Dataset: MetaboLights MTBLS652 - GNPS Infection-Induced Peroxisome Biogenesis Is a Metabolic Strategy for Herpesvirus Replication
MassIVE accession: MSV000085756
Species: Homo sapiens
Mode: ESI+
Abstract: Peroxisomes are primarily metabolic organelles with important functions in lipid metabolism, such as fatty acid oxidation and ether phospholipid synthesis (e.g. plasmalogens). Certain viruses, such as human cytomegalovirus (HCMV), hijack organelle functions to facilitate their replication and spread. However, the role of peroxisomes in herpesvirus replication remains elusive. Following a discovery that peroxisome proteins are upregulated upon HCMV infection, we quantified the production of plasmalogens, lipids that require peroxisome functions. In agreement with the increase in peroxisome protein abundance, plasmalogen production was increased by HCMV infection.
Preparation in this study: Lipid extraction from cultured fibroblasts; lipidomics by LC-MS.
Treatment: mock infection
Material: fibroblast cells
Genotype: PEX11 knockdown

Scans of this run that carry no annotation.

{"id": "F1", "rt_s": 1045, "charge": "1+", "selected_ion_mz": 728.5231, "MZ": [298.134, 361.213, 368.668, 392.009, 464.006, 468.162, 474.162, 476.105, 482.544, 492.070, 494.126, 496.052, 500.142, 504.286, 512.306, 518.384, 520.342, 545.220, 562.288, 569.337, 572.107, 584.585, 586.157, 587.131, 610.064, 667.957, 669.351, 674.791, 682.031, 683.171, 684.456, 685.202, 693.064, 697.313, 709.529, 710.116], "intensity": [4, 21, 6, 9, 5, 9, 100, 80, 16, 60, 21, 6, 9, 5, 4, 5, 24, 21, 8, 5, 6, 22, 7, 33, 8, 7, 16, 4, 18, 6, 4, 5, 5, 8, 6, 8]}

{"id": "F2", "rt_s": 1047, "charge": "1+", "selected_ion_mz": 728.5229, "MZ": [335.835, 361.198, 427.207, 448.342, 449.984, 474.179, 476.273, 478.706, 492.156, 494.056, 494.605, 500.090, 502.169, 504.416, 518.197, 543.130, 545.253, 556.201, 562.207, 587.132, 598.734, 599.536, 612.389, 625.009, 661.108, 664.195, 668.276, 669.155, 685.334, 691.495, 692.138, 697.533, 705.240, 709.938, 710.595, 712.117], "intensity": [7, 14, 5, 4, 9, 91, 100, 3, 31, 55, 10, 6, 5, 5, 13, 3, 28, 4, 7, 43, 7, 6, 4, 12, 3, 4, 10, 8, 25, 8, 3, 4, 9, 12, 6, 5]}

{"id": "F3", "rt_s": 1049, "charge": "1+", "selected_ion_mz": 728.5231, "MZ": [335.363, 361.125, 390.377, 393.208, 403.377, 415.215, 418.086, 421.125, 446.194, 450.168, 451.207, 466.213, 474.232, 476.178, 488.295, 492.155, 494.013, 500.390, 521.201, 545.303, 551.385, 587.128, 598.125, 612.297, 640.781, 647.140, 656.361, 668.076, 669.128, 683.229, 685.211, 686.847, 697.403, 705.124, 710.025, 710.601], "intensity": [4, 13, 3, 3, 4, 5, 14, 6, 4, 19, 4, 10, 75, 100, 4, 64, 42, 15, 5, 34, 5, 7, 3, 5, 9, 4, 4, 5, 8, 10, 16, 8, 9, 17, 17, 13]}

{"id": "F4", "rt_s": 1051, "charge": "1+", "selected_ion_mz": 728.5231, "MZ": [337.306, 353.118, 361.302, 390.120, 393.269, 421.342, 450.191, 451.193, 474.205, 476.142, 477.867, 490.036, 492.188, 494.274, 507.117, 518.267, 521.206, 522.637, 532.288, 545.331, 549.224, 554.529, 556.210, 561.904, 570.703, 582.292, 587.252, 598.516, 608.775, 610.947, 647.070, 669.023, 685.207, 696.038, 705.083, 710.293], "intensity": [10, 5, 20, 4, 6, 8, 13, 5, 61, 100, 5, 9, 77, 53, 5, 6, 5, 6, 4, 31, 4, 4, 5, 13, 7, 5, 23, 11, 5, 6, 6, 37, 14, 5, 43, 5]}

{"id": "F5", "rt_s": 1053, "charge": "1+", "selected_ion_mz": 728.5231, "MZ": [311.178, 326.792, 361.417, 362.073, 417.295, 449.963, 450.840, 457.118, 474.036, 476.160, 486.114, 492.195, 494.308, 500.247, 504.260, 518.321, 518.858, 519.829, 522.792, 545.153, 564.997, 565.781, 587.294, 596.883, 598.608, 607.025, 646.878, 664.137, 665.041, 669.294, 691.557, 692.242, 704.544, 709.288, 710.318, 719.493], "intensity": [6, 7, 13, 6, 5, 5, 8, 5, 76, 92, 5, 100, 83, 14, 8, 22, 5, 8, 6, 35, 8, 8, 28, 7, 14, 8, 8, 5, 8, 14, 5, 6, 6, 21, 27, 7]}

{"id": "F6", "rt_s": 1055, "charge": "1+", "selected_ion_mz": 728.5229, "MZ": [333.846, 354.951, 361.230, 382.948, 387.970, 428.864, 450.186, 464.286, 466.168, 468.297, 471.119, 474.241, 476.210, 492.260, 494.159, 500.318, 526.290, 545.293, 546.866, 561.760, 587.186, 597.628, 598.358, 598.950, 599.463, 616.197, 637.206, 650.198, 652.639, 668.111, 668.964, 683.139, 685.003, 692.677, 697.284, 710.492], "intensity": [4, 7, 18, 4, 7, 4, 20, 6, 8, 19, 4, 94, 91, 74, 100, 28, 6, 10, 8, 9, 27, 6, 6, 11, 12, 4, 5, 7, 4, 7, 17, 4, 6, 13, 11, 6]}

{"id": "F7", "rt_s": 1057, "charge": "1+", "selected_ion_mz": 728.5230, "MZ": [361.019, 422.368, 442.279, 450.184, 468.212, 471.136, 472.039, 474.176, 476.149, 489.981, 492.164, 494.152, 500.035, 504.403, 518.140, 522.182, 524.365, 545.422, 562.051, 585.957, 587.315, 598.426, 599.171, 599.701, 610.166, 628.208, 651.290, 665.101, 668.185, 669.307, 678.526, 685.204, 692.144, 697.090, 709.605, 719.242], "intensity": [4, 5, 3, 9, 3, 3, 3, 66, 100, 7, 58, 21, 9, 7, 5, 6, 4, 15, 5, 3, 6, 7, 5, 6, 4, 3, 5, 5, 5, 9, 4, 14, 7, 5, 7, 5]}

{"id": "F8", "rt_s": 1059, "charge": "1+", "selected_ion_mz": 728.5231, "MZ": [337.164, 361.176, 418.123, 444.216, 448.242, 450.286, 455.387, 459.537, 462.198, 468.294, 474.288, 476.256, 478.332, 490.261, 492.158, 494.219, 499.957, 514.534, 534.953, 540.997, 545.142, 587.134, 587.689, 598.451, 655.775, 663.719, 668.142, 669.147, 681.844, 682.450, 683.711, 684.797, 685.418, 699.538, 709.442, 710.439], "intensity": [12, 16, 5, 4, 7, 3, 4, 4, 4, 10, 99, 97, 11, 9, 100, 57, 10, 4, 4, 8, 13, 35, 5, 10, 5, 4, 7, 14, 9, 9, 7, 5, 7, 7, 7, 11]}

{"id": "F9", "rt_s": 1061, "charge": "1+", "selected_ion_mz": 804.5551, "MZ": [339.182, 414.749, 474.570, 476.244, 488.937, 494.229, 504.182, 505.213, 518.244, 524.133, 526.199, 535.203, 541.904, 550.187, 568.149, 573.253, 601.218, 617.011, 619.207, 620.145, 621.174, 645.721, 662.616, 663.170, 663.743, 676.622, 699.301, 726.242, 743.309, 744.214, 745.082, 758.246, 770.823, 784.931, 785.491, 786.313], "intensity": [5, 4, 5, 53, 7, 3, 3, 5, 6, 7, 7, 5, 4, 25, 45, 4, 5, 9, 100, 8, 3, 4, 9, 13, 7, 3, 4, 3, 5, 6, 5, 4, 4, 4, 5, 54]}

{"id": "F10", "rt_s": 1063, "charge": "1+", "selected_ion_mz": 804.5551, "MZ": [280.991, 353.079, 417.131, 467.983, 476.162, 488.725, 492.172, 493.818, 503.955, 524.065, 534.968, 540.407, 548.465, 550.255, 552.348, 562.340, 567.621, 568.242, 618.072, 619.198, 621.307, 632.459, 662.155, 663.173, 699.464, 705.256, 717.098, 723.369, 726.839, 746.731, 761.202, 770.675, 785.004, 785.518, 786.304], "intensity": [3, 5, 3, 3, 48, 5, 4, 5, 3, 3, 7, 7, 4, 30, 8, 4, 4, 53, 4, 100, 8, 2, 7, 11, 4, 3, 7, 3, 4, 4, 6, 8, 11, 10, 50]}

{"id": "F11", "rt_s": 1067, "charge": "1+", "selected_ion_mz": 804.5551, "MZ": [280.826, 341.165, 417.215, 474.336, 476.164, 493.761, 494.327, 505.216, 518.205, 520.115, 522.531, 544.128, 548.846, 550.250, 568.199, 613.412, 618.410, 619.205, 620.218, 621.146, 627.315, 663.492, 676.472, 696.742, 698.833, 699.398, 725.352, 740.858, 744.368, 745.044, 745.583, 756.206, 761.410, 770.666, 785.368, 786.260], "intensity": [6, 4, 9, 5, 36, 16, 15, 5, 6, 5, 5, 6, 3, 40, 47, 3, 6, 100, 3, 11, 3, 29, 5, 6, 4, 3, 4, 6, 7, 15, 5, 3, 4, 6, 12, 47]}

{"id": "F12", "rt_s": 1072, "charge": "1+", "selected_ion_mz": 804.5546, "MZ": [265.125, 339.221, 341.204, 415.098, 432.121, 476.124, 488.890, 494.137, 502.308, 504.294, 518.161, 520.231, 522.200, 524.262, 548.987, 550.075, 550.585, 552.262, 568.036, 570.245, 601.249, 619.218, 619.767, 621.244, 631.321, 662.998, 666.769, 677.317, 717.461, 743.001, 743.986, 745.138, 758.354, 760.956, 785.289, 786.195], "intensity": [4, 3, 3, 3, 3, 29, 7, 22, 6, 4, 6, 3, 5, 8, 3, 29, 6, 3, 42, 4, 4, 100, 3, 8, 3, 5, 3, 3, 4, 6, 7, 8, 4, 4, 26, 59]}

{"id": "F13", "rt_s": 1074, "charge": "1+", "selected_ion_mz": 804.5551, "MZ": [476.189, 488.862, 492.307, 494.292, 505.542, 520.036, 522.359, 524.131, 540.285, 542.329, 549.001, 550.158, 568.116, 574.414, 603.590, 618.154, 619.223, 621.286, 663.333, 696.638, 740.595, 744.238, 770.512, 785.406, 786.277], "intensity": [37, 2, 4, 16, 4, 13, 5, 10, 3, 7, 2, 33, 33, 3, 2, 4, 100, 8, 19, 3, 2, 4, 3, 12, 64]}

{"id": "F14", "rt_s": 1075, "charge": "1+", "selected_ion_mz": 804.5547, "MZ": [266.746, 414.934, 476.169, 488.969, 493.673, 494.273, 502.492, 520.138, 523.886, 547.568, 549.065, 550.098, 568.034, 601.308, 603.433, 617.966, 618.767, 619.326, 620.571, 621.319, 623.034, 662.757, 663.424, 674.365, 717.404, 740.972, 743.267, 744.334, 745.241, 757.868, 758.368, 760.948, 785.163, 786.169, 786.864], "intensity": [3, 6, 55, 4, 3, 14, 2, 11, 7, 2, 3, 32, 18, 4, 4, 4, 10, 100, 2, 19, 3, 4, 9, 3, 4, 2, 3, 3, 10, 4, 9, 3, 19, 71, 3]}

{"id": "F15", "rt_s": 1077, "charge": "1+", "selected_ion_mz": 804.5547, "MZ": [341.130, 385.374, 472.284, 476.070, 494.184, 502.180, 524.211, 528.884, 543.706, 550.161, 552.602, 568.168, 619.223, 619.854, 621.210, 643.096, 645.345, 662.849, 663.696, 687.236, 699.351, 744.368, 745.154, 758.472, 769.459, 772.353, 784.479, 785.516, 786.221], "intensity": [4, 2, 2, 34, 9, 4, 4, 3, 3, 29, 3, 39, 100, 4, 10, 3, 3, 7, 5, 3, 3, 8, 5, 2, 3, 4, 2, 10, 49]}

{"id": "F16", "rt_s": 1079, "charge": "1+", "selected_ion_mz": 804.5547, "MZ": [341.083, 352.239, 355.081, 395.817, 415.160, 476.124, 487.151, 488.827, 494.196, 504.258, 526.157, 540.513, 548.686, 550.203, 568.070, 601.210, 619.232, 621.069, 621.576, 663.142, 701.061, 717.029, 744.109, 745.255, 757.420, 758.113, 760.941, 767.295, 769.695, 770.581, 773.536, 784.974, 785.519, 786.256], "intensity": [7, 3, 3, 3, 3, 23, 4, 7, 24, 4, 8, 3, 6, 38, 29, 4, 100, 4, 8, 18, 2, 5, 4, 4, 4, 4, 5, 7, 2, 3, 2, 7, 4, 59]}

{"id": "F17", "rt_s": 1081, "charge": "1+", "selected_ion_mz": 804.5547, "MZ": [416.809, 450.112, 474.818, 476.199, 494.114, 502.086, 503.975, 520.351, 522.902, 523.916, 526.057, 540.095, 548.539, 550.228, 552.288, 568.086, 577.242, 590.168, 617.123, 618.650, 619.383, 620.325, 621.361, 644.422, 661.812, 663.238, 699.338, 726.508, 743.334, 744.523, 745.361, 758.227, 770.887, 780.840, 785.308, 786.251], "intensity": [5, 3, 3, 43, 25, 4, 5, 5, 2, 9, 4, 10, 5, 47, 4, 44, 2, 2, 3, 14, 100, 4, 13, 2, 3, 21, 7, 3, 4, 4, 4, 8, 4, 2, 18, 62]}

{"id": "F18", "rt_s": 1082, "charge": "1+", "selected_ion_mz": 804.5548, "MZ": [315.164, 341.096, 355.077, 414.967, 432.284, 476.132, 488.739, 494.188, 502.212, 504.098, 522.180, 523.322, 524.230, 526.474, 540.205, 550.165, 567.765, 568.281, 576.035, 588.740, 619.168, 621.338, 640.246, 663.252, 663.872, 698.033, 744.063, 744.891, 758.383, 761.419, 768.205, 770.376, 784.910, 785.421, 786.246, 786.997], "intensity": [2, 3, 2, 4, 4, 34, 4, 20, 6, 5, 5, 3, 5, 5, 4, 51, 7, 26, 4, 4, 100, 11, 3, 32, 3, 6, 10, 8, 10, 3, 4, 3, 6, 14, 51, 3]}

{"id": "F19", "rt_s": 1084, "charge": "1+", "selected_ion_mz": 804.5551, "MZ": [339.204, 341.374, 385.402, 415.017, 476.228, 492.330, 494.208, 504.029, 504.719, 521.253, 522.112, 524.358, 540.286, 544.416, 550.096, 568.082, 602.952, 618.363, 619.250, 619.847, 621.638, 663.385, 736.810, 744.248, 745.219, 757.861, 758.419, 770.626, 774.458, 785.303, 786.298], "intensity": [4, 4, 2, 7, 49, 3, 22, 4, 4, 2, 7, 3, 3, 4, 41, 38, 4, 3, 100, 2, 3, 10, 3, 3, 2, 4, 9, 4, 2, 15, 48]}

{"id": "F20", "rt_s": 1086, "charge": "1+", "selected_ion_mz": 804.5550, "MZ": [265.092, 353.115, 365.942, 418.831, 476.142, 488.884, 494.260, 501.980, 520.390, 522.265, 523.979, 526.081, 540.264, 542.160, 550.136, 550.749, 568.069, 617.221, 619.200, 619.717, 621.306, 638.414, 663.297, 700.361, 706.574, 716.529, 740.680, 743.115, 744.278, 745.470, 757.993, 761.427, 770.990, 772.495, 785.194, 786.154], "intensity": [4, 3, 4, 3, 38, 13, 16, 3, 4, 6, 8, 3, 7, 3, 35, 4, 53, 4, 100, 8, 8, 5, 19, 4, 6, 8, 4, 3, 14, 9, 12, 4, 7, 3, 16, 84]}

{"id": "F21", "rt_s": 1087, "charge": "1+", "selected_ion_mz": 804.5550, "MZ": [281.145, 341.254, 373.845, 445.061, 448.074, 450.121, 476.102, 480.196, 489.077, 494.149, 501.967, 504.291, 518.311, 520.231, 540.092, 542.369, 549.058, 550.096, 568.144, 576.105, 594.677, 619.168, 620.525, 621.162, 644.429, 663.234, 680.391, 695.807, 744.170, 744.952, 752.047, 758.378, 761.247, 781.083, 785.548, 786.285], "intensity": [4, 3, 4, 3, 3, 3, 51, 7, 7, 14, 4, 6, 6, 4, 9, 3, 7, 57, 45, 3, 4, 100, 3, 13, 3, 3, 5, 4, 11, 3, 7, 4, 4, 8, 13, 80]}

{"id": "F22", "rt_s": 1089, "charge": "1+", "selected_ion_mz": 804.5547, "MZ": [476.241, 488.857, 493.964, 500.141, 502.295, 504.337, 520.433, 523.508, 524.015, 538.143, 549.073, 550.180, 552.055, 568.093, 575.702, 576.220, 618.127, 619.191, 620.261, 621.335, 637.273, 648.232, 661.999, 662.950, 663.455, 672.137, 708.887, 718.987, 741.154, 744.072, 745.321, 758.377, 761.318, 768.259, 785.230, 786.255], "intensity": [82, 3, 19, 3, 4, 11, 7, 4, 9, 3, 3, 50, 3, 55, 3, 4, 3, 100, 5, 23, 9, 8, 3, 5, 5, 4, 4, 4, 3, 16, 4, 4, 5, 7, 26, 79]}

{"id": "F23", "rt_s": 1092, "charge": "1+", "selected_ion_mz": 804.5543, "MZ": [261.204, 281.134, 354.898, 414.785, 417.249, 474.708, 476.201, 488.791, 494.153, 520.349, 522.142, 524.183, 542.404, 548.888, 550.102, 568.081, 597.007, 619.196, 619.775, 621.335, 628.829, 645.236, 662.971, 663.534, 744.084, 744.877, 745.416, 757.509, 758.196, 758.699, 761.368, 768.357, 770.469, 785.233, 785.735, 786.381], "intensity": [4, 4, 7, 4, 3, 2, 78, 4, 27, 6, 4, 5, 5, 13, 63, 65, 16, 100, 7, 8, 4, 8, 4, 4, 25, 11, 6, 3, 6, 3, 6, 6, 4, 11, 7, 69]}

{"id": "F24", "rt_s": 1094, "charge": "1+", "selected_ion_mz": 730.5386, "MZ": [448.026, 476.186, 480.161, 493.422, 494.154, 497.229, 546.500, 547.238, 589.522, 671.010, 696.675, 711.577], "intensity": [2, 100, 2, 4, 71, 2, 2, 17, 4, 2, 2, 4]}

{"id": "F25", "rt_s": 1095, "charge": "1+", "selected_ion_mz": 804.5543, "MZ": [414.792, 420.306, 476.123, 488.658, 494.081, 499.348, 504.148, 505.442, 520.012, 523.031, 524.273, 542.426, 550.249, 562.206, 568.240, 572.943, 575.501, 617.249, 618.004, 618.720, 619.392, 620.215, 621.260, 634.613, 663.199, 677.323, 722.516, 726.423, 744.010, 745.075, 758.462, 768.353, 770.779, 785.174, 785.818, 786.342], "intensity": [3, 8, 95, 9, 51, 4, 16, 7, 4, 3, 5, 5, 100, 4, 52, 11, 12, 7, 3, 13, 55, 7, 36, 4, 5, 8, 4, 3, 16, 32, 13, 10, 7, 19, 32, 92]}

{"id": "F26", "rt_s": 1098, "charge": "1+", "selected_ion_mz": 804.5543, "MZ": [354.920, 359.014, 400.718, 476.109, 491.180, 492.294, 494.135, 500.415, 502.177, 519.426, 522.071, 524.388, 532.164, 548.905, 550.232, 554.324, 568.029, 618.303, 619.263, 620.159, 621.216, 640.087, 662.254, 663.185, 686.013, 731.780, 735.917, 743.476, 744.189, 745.319, 758.165, 759.309, 766.824, 770.420, 785.382, 786.252], "intensity": [5, 5, 7, 43, 4, 4, 21, 4, 5, 7, 9, 8, 4, 8, 100, 3, 45, 7, 66, 11, 20, 10, 4, 6, 6, 3, 3, 9, 66, 24, 14, 7, 4, 8, 37, 69]}

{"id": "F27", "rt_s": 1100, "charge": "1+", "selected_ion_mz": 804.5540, "MZ": [281.302, 283.902, 339.347, 342.021, 454.352, 475.058, 476.136, 488.983, 493.934, 494.480, 500.146, 504.071, 506.424, 516.183, 517.983, 522.310, 540.078, 548.547, 549.634, 550.140, 568.200, 618.250, 619.274, 620.366, 621.218, 642.704, 681.259, 717.180, 744.251, 745.314, 752.237, 757.748, 758.301, 770.740, 785.314, 786.270], "intensity": [4, 3, 3, 5, 6, 4, 64, 15, 14, 14, 6, 3, 3, 5, 3, 5, 4, 17, 6, 70, 28, 7, 62, 6, 26, 3, 3, 4, 100, 34, 3, 6, 11, 3, 26, 75]}

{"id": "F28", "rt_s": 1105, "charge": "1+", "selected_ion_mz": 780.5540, "MZ": [297.127, 311.032, 321.002, 377.283, 382.865, 403.077, 414.986, 418.904, 450.309, 468.200, 474.283, 476.166, 476.692, 494.119, 502.346, 504.469, 508.279, 512.978, 526.217, 544.319, 550.125, 550.670, 552.187, 570.378, 573.439, 579.321, 597.238, 606.163, 606.987, 608.218, 624.165, 639.247, 680.321, 681.189, 722.985, 761.618], "intensity": [4, 9, 4, 4, 7, 4, 4, 4, 16, 13, 5, 59, 5, 100, 11, 4, 6, 4, 67, 27, 8, 4, 13, 4, 5, 4, 25, 5, 11, 6, 6, 66, 11, 4, 11, 5]}

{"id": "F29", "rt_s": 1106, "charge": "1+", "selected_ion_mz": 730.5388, "MZ": [418.463, 447.966, 466.007, 476.170, 487.921, 494.136, 494.775, 522.121, 544.787, 547.315, 600.460, 602.329, 617.625, 670.407, 712.027, 713.315], "intensity": [4, 6, 5, 100, 4, 73, 4, 6, 3, 9, 2, 3, 3, 13, 4, 4]}

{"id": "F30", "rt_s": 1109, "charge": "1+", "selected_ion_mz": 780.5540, "MZ": [339.238, 341.204, 395.167, 450.268, 468.245, 476.168, 487.860, 494.246, 498.154, 502.234, 504.356, 516.479, 520.363, 521.840, 522.861, 524.212, 526.198, 544.252, 551.834, 552.336, 563.924, 570.401, 578.284, 607.493, 623.005, 624.182, 625.197, 639.162, 654.204, 663.238, 678.589, 721.426, 742.081, 743.927, 762.162, 762.785], "intensity": [4, 4, 4, 13, 3, 81, 3, 87, 3, 5, 6, 3, 3, 5, 3, 7, 100, 51, 3, 3, 3, 6, 6, 5, 11, 7, 4, 36, 5, 5, 9, 9, 4, 5, 8, 4]}
